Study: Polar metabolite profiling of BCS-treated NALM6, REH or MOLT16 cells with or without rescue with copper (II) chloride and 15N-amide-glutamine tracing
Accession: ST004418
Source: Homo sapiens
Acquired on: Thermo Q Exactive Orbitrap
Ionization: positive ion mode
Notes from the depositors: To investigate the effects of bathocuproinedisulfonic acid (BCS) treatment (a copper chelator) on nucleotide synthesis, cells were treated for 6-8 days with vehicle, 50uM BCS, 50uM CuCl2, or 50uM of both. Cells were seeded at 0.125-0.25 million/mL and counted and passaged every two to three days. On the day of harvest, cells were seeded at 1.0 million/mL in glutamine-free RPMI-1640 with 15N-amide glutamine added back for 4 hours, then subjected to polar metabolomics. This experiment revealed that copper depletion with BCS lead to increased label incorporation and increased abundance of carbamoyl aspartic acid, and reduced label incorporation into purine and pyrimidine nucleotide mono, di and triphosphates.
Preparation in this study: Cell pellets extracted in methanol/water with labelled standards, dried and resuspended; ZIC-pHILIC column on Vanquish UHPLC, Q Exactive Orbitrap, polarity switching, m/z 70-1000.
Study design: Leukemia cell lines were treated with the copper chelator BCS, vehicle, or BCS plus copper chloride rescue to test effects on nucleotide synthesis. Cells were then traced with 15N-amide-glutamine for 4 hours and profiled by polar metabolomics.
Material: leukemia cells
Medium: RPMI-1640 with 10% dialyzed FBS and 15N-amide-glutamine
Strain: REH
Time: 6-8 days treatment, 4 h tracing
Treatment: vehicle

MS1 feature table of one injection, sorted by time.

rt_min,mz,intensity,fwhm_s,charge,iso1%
11.12,433.107,1.1e5,13,-,-
11.12,216.050,9.7e4,34,-,-
11.12,444.078,9.5e4,15,-,-
11.12,569.963,8.2e4,19,-,-
11.12,88.039,7.9e4,32,-,-
11.12,384.294,7.4e4,10,-,-
11.12,128.071,7.3e4,177,-,-
11.12,240.050,7.3e4,10,-,-
11.15,428.035,3.9e5,25,-,-
11.15,101.071,3.2e5,162,-,-
11.15,547.001,2.6e5,13,-,-
11.15,629.940,1.9e5,19,-,-
11.15,753.965,1.3e5,18,-,-
11.15,97.991,1.1e5,31,-,-
11.15,454.997,1.0e5,15,-,-
11.15,180.045,9.8e4,22,-,-
11.15,82.220,8.5e4,10,-,-
11.15,135.040,8.0e4,28,-,-
11.15,281.098,8.0e4,37,-,-
11.17,314.107,4.7e5,19,-,-
11.17,590.040,2.4e5,21,-,-
11.17,268.066,1.8e5,15,-,-
11.17,261.060,1.6e5,22,-,-
11.17,476.101,1.4e5,19,-,-
11.17,755.959,1.4e5,19,-,-
11.17,191.019,1.3e5,16,-,-
11.17,137.059,1.3e5,24,-,-
11.17,376.086,1.3e5,46,-,-
11.17,395.091,1.0e5,66,-,-
11.17,244.045,9.9e4,16,-,-
11.17,279.070,9.5e4,19,-,-
11.17,443.066,9.2e4,34,-,-
11.17,457.303,9.1e4,148,-,-
11.17,328.086,8.8e4,13,-,-
11.17,534.970,8.5e4,10,-,-
11.17,290.268,8.2e4,120,-,-
11.17,186.040,7.2e4,16,-,-
11.20,348.069,3.8e5,22,-,-
11.20,277.066,2.8e5,29,-,-
11.20,759.969,2.6e5,23,1,46
